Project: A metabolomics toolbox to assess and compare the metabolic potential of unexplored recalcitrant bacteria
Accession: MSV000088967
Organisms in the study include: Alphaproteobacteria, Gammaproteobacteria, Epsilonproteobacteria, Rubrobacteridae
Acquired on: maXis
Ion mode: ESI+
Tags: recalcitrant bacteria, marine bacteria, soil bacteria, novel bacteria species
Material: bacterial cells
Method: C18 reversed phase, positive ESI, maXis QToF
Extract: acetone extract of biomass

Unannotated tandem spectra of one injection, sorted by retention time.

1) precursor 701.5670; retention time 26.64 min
main peaks (over 15%):
701.567
other peaks (up to 15%):
226.952, 631.464, 632.469

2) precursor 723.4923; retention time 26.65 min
main peaks (over 15%):
723.492
other peaks (up to 15%):
283.263, 309.278

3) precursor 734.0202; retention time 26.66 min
main peaks (over 15%):
309.278, 310.282
other peaks (up to 15%):
67.054, 69.070, 81.070, 83.085, 95.085, 731.482, 731.981, 732.483, 734.025

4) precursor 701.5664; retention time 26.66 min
main peaks (over 15%):
701.567
other peaks (up to 15%):
90.976, 226.952, 631.464, 632.467

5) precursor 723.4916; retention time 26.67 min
main peaks (over 15%):
723.492
other peaks (up to 15%):
283.263, 309.278

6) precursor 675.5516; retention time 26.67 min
main peaks (over 15%):
675.552
other peaks (up to 15%):
90.977, 226.951, 265.962

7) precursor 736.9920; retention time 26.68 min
main peaks (over 15%):
737.002
other peaks (up to 15%):
309.278, 310.281

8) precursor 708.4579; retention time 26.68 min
main peaks (over 15%):
708.462

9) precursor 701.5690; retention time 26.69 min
main peaks (over 15%):
701.568
other peaks (up to 15%):
226.951, 631.468

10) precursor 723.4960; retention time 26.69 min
main peaks (over 15%):
723.493
other peaks (up to 15%):
283.264, 284.266, 309.278, 310.283

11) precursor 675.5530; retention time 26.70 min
main peaks (over 15%):
675.552
other peaks (up to 15%):
226.951, 265.961

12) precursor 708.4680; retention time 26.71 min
main peaks (over 15%):
708.462, 708.964
other peaks (up to 15%):
707.490

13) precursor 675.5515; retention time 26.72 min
main peaks (over 15%):
675.553
other peaks (up to 15%):
226.951, 265.962

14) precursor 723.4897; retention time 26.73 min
main peaks (over 15%):
723.493
other peaks (up to 15%):
283.264, 309.279

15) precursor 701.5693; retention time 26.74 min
main peaks (over 15%):
701.568
other peaks (up to 15%):
226.950

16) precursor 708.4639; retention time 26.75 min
main peaks (over 15%):
708.461, 708.962

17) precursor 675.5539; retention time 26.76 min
main peaks (over 15%):
675.552
other peaks (up to 15%):
265.962

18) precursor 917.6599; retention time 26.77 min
main peaks (over 15%):
493.292, 613.385, 899.651, 900.652, 917.660
other peaks (up to 15%):
425.231, 561.354, 587.369, 614.388, 655.433, 681.448, 682.450, 749.508, 901.656

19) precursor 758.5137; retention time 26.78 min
main peaks (over 15%):
758.513
other peaks (up to 15%):
309.277, 723.491

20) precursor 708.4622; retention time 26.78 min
main peaks (over 15%):
708.461

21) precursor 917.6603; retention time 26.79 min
main peaks (over 15%):
425.228, 899.650, 900.654, 917.661
other peaks (up to 15%):
493.293, 561.358, 587.369, 613.385, 614.390, 655.433, 681.445, 682.451, 749.509, 901.657

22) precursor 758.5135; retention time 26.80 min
main peaks (over 15%):
758.514
other peaks (up to 15%):
309.279, 310.281

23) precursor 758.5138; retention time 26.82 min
main peaks (over 15%):
758.514
other peaks (up to 15%):
309.279, 310.282, 756.536

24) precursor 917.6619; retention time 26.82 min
main peaks (over 15%):
899.652, 900.655, 917.661
other peaks (up to 15%):
257.077, 357.168, 425.230, 493.293, 545.323, 587.369, 613.384, 681.450, 723.495, 749.511, 901.657

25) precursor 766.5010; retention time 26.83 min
main peaks (over 15%):
764.523, 766.501
other peaks (up to 15%):
764.190, 764.858

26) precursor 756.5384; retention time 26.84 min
main peaks (over 15%):
309.278, 310.281
other peaks (up to 15%):
756.540

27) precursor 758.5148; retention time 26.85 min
main peaks (over 15%):
758.514
other peaks (up to 15%):
309.279, 310.282

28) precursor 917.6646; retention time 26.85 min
main peaks (over 15%):
425.229, 545.323, 899.649, 900.654, 917.660
other peaks (up to 15%):
257.079, 272.103, 493.293, 519.307, 546.326, 613.386, 723.496, 749.511, 901.656

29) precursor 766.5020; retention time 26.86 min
main peaks (over 15%):
766.501
other peaks (up to 15%):
764.187, 764.523, 764.857

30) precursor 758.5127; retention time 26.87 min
main peaks (over 15%):
758.513
other peaks (up to 15%):
309.278, 310.282, 756.537

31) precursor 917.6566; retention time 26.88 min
main peaks (over 15%):
425.229, 545.320, 899.649, 900.653, 917.659
other peaks (up to 15%):
257.078, 357.167, 426.232, 493.290, 519.305, 546.327, 749.510, 817.571, 901.655

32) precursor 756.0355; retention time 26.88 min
main peaks (over 15%):
309.279, 310.282
other peaks (up to 15%):
69.070, 83.085, 95.086, 271.151, 753.494, 753.994, 756.034

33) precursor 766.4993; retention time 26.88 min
main peaks (over 15%):
766.500
other peaks (up to 15%):
309.280, 764.524, 764.855

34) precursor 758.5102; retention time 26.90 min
main peaks (over 15%):
758.513
other peaks (up to 15%):
309.278, 310.282, 756.536

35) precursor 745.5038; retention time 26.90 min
main peaks (over 15%):
745.505
other peaks (up to 15%):
283.262, 309.278, 708.964, 709.461

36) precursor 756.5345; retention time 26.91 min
main peaks (over 15%):
309.279, 310.282
other peaks (up to 15%):
69.069, 95.085, 756.539

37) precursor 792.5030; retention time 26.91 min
main peaks (over 15%):
758.515, 759.016, 759.518, 760.019
other peaks (up to 15%):
760.523

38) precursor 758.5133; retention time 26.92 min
main peaks (over 15%):
758.513
other peaks (up to 15%):
309.278, 310.281, 756.036

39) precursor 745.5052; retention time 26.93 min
main peaks (over 15%):
745.505
other peaks (up to 15%):
283.264, 284.266, 309.278, 708.964, 709.464

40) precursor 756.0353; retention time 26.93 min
main peaks (over 15%):
309.278, 310.281
other peaks (up to 15%):
67.054, 69.070, 83.085, 95.085, 97.101, 271.152, 311.284, 753.490, 753.992, 754.492, 756.034

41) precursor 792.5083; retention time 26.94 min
main peaks (over 15%):
758.513, 759.015, 759.515
other peaks (up to 15%):
760.017, 760.517

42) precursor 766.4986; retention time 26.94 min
main peaks (over 15%):
766.501
other peaks (up to 15%):
764.527, 764.855

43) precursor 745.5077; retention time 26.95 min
main peaks (over 15%):
745.507
other peaks (up to 15%):
283.263, 284.267, 309.278, 708.966, 709.467

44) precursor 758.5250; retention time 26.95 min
main peaks (over 15%):
758.514
other peaks (up to 15%):
309.279, 310.281, 756.540

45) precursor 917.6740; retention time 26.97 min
main peaks (over 15%):
257.078, 425.229, 545.320, 791.554, 859.616, 899.649, 900.653, 901.651
other peaks (up to 15%):
426.234, 779.556, 817.570, 818.575, 847.613, 885.631

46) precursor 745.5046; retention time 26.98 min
main peaks (over 15%):
745.505
other peaks (up to 15%):
283.262, 284.265, 309.278, 708.962, 709.461

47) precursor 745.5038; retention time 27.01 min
main peaks (over 15%):
745.506
other peaks (up to 15%):
283.263, 309.277, 708.963, 709.963

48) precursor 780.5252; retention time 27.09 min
main peaks (over 15%):
780.526
other peaks (up to 15%):
85.997, 129.987, 265.962

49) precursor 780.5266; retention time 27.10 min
main peaks (over 15%):
780.526
other peaks (up to 15%):
129.988, 265.962, 309.278, 310.283

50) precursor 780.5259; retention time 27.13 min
main peaks (over 15%):
780.526
other peaks (up to 15%):
129.987, 265.961, 304.973, 309.278, 310.281

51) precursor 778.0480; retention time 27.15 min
main peaks (over 15%):
265.962, 309.279, 310.282, 778.047
other peaks (up to 15%):
85.997

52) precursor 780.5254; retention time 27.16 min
main peaks (over 15%):
780.526
other peaks (up to 15%):
129.987, 265.962, 304.972, 309.279, 310.282, 643.466, 778.551

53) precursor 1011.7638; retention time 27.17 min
main peaks (over 15%):
1011.766

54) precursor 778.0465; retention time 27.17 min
main peaks (over 15%):
309.279, 310.282, 778.050
other peaks (up to 15%):
245.076, 265.962, 304.975

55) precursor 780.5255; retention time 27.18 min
main peaks (over 15%):
780.526
other peaks (up to 15%):
129.987, 265.962, 309.279, 310.281, 778.047, 778.547

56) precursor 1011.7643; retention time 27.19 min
main peaks (over 15%):
1011.765

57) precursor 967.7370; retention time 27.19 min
main peaks (over 15%):
967.738
other peaks (up to 15%):
780.526

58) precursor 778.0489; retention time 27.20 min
main peaks (over 15%):
309.279, 310.282, 778.050
other peaks (up to 15%):
83.085, 129.988, 226.951, 265.962, 304.972

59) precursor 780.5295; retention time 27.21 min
main peaks (over 15%):
780.527
other peaks (up to 15%):
129.988, 265.962, 309.279, 310.284, 778.048, 778.550

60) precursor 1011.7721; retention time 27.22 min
main peaks (over 15%):
1011.764
other peaks (up to 15%):
90.976

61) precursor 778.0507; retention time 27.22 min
main peaks (over 15%):
309.279, 310.282, 778.052
other peaks (up to 15%):
95.086, 129.987, 265.962, 304.973

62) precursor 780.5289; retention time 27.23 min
main peaks (over 15%):
780.526
other peaks (up to 15%):
129.988, 265.962, 304.973, 309.279, 310.282, 778.049

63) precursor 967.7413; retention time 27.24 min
main peaks (over 15%):
967.740
other peaks (up to 15%):
780.527, 781.024

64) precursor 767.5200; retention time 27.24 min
main peaks (over 15%):
767.519
other peaks (up to 15%):
90.977, 226.951, 283.264, 309.280

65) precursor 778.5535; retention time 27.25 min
main peaks (over 15%):
265.962, 309.278, 310.283
other peaks (up to 15%):
90.977, 304.974, 778.547

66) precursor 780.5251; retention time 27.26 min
main peaks (over 15%):
780.527
other peaks (up to 15%):
129.988, 265.963, 304.974, 309.279, 310.282, 778.047, 778.550

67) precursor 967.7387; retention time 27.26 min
main peaks (over 15%):
967.740
other peaks (up to 15%):
129.988

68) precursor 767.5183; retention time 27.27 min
main peaks (over 15%):
767.519
other peaks (up to 15%):
90.977, 226.951, 283.264, 309.278, 362.924

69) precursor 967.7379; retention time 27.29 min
main peaks (over 15%):
967.738
other peaks (up to 15%):
265.962, 781.030

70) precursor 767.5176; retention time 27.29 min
main peaks (over 15%):
767.518
other peaks (up to 15%):
90.977, 226.951, 283.261, 309.277, 730.976

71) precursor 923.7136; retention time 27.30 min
main peaks (over 15%):
923.712
other peaks (up to 15%):
921.689

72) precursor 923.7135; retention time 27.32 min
main peaks (over 15%):
923.713
other peaks (up to 15%):
129.988

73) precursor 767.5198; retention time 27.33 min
main peaks (over 15%):
767.518
other peaks (up to 15%):
90.976, 226.952, 283.264, 309.277, 362.925, 730.972

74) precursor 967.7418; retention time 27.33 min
main peaks (over 15%):
967.740
other peaks (up to 15%):
265.961

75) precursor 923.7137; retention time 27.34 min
main peaks (over 15%):
923.714

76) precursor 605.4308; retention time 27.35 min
main peaks (over 15%):
605.430
other peaks (up to 15%):
85.997, 90.976, 129.987, 158.964, 226.952, 265.962, 401.939

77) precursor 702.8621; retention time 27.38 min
main peaks (over 15%):
90.977, 226.952, 362.927
other peaks (up to 15%):
158.964, 227.956, 294.939, 430.914

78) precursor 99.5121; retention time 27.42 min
main peaks (over 15%):
72.937, 77.999, 78.999, 81.937, 87.004, 88.004, 89.002, 96.009, 97.009, 98.007
other peaks (up to 15%):
55.934, 57.934, 59.930, 82.996

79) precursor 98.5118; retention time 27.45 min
main peaks (over 15%):
72.937, 77.998, 81.937, 87.004, 88.004, 96.009, 97.009
other peaks (up to 15%):
55.934, 57.934, 68.993, 78.999, 82.996, 83.997, 89.002

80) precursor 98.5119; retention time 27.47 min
main peaks (over 15%):
72.937, 77.998, 81.937, 87.004, 88.004, 96.009
other peaks (up to 15%):
55.934, 57.935, 68.993, 78.999, 82.996, 86.006, 89.002, 97.010

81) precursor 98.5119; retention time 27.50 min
main peaks (over 15%):
72.937, 77.998, 82.996, 87.004, 96.009
other peaks (up to 15%):
55.934, 68.993, 78.998, 81.937, 86.006, 88.004, 97.010

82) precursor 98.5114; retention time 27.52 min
main peaks (over 15%):
72.937, 77.999, 87.004, 96.009
other peaks (up to 15%):
55.934, 68.993, 78.999, 81.937, 82.996, 86.006, 88.004, 97.009

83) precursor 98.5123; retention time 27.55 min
main peaks (over 15%):
72.937, 77.998, 82.996, 87.004, 96.009
other peaks (up to 15%):
55.934, 68.993, 81.937, 86.006, 88.004, 96.999, 97.009

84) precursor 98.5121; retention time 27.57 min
main peaks (over 15%):
72.937, 77.999, 82.996, 87.004, 96.009
other peaks (up to 15%):
55.934, 68.993, 78.999, 81.937, 86.007, 88.004, 96.999, 97.010

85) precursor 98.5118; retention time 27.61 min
main peaks (over 15%):
72.937, 77.998, 87.004, 96.009
other peaks (up to 15%):
55.934, 68.993, 78.999, 81.937, 82.996, 86.006, 88.004, 96.999, 97.009

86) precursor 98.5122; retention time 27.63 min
main peaks (over 15%):
72.937, 77.999, 87.004, 96.009
other peaks (up to 15%):
55.934, 68.993, 81.937, 82.997, 86.006, 88.004, 97.010

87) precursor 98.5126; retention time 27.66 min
main peaks (over 15%):
72.937, 77.998, 81.937, 87.004, 96.009
other peaks (up to 15%):
55.934, 68.994, 82.996, 86.006, 88.004, 90.947, 96.999, 97.009

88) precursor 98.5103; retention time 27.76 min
main peaks (over 15%):
72.937, 77.998, 81.937, 82.996, 87.004, 96.009
other peaks (up to 15%):
55.934, 57.935, 68.993, 78.999, 86.006, 88.004, 96.999, 97.009
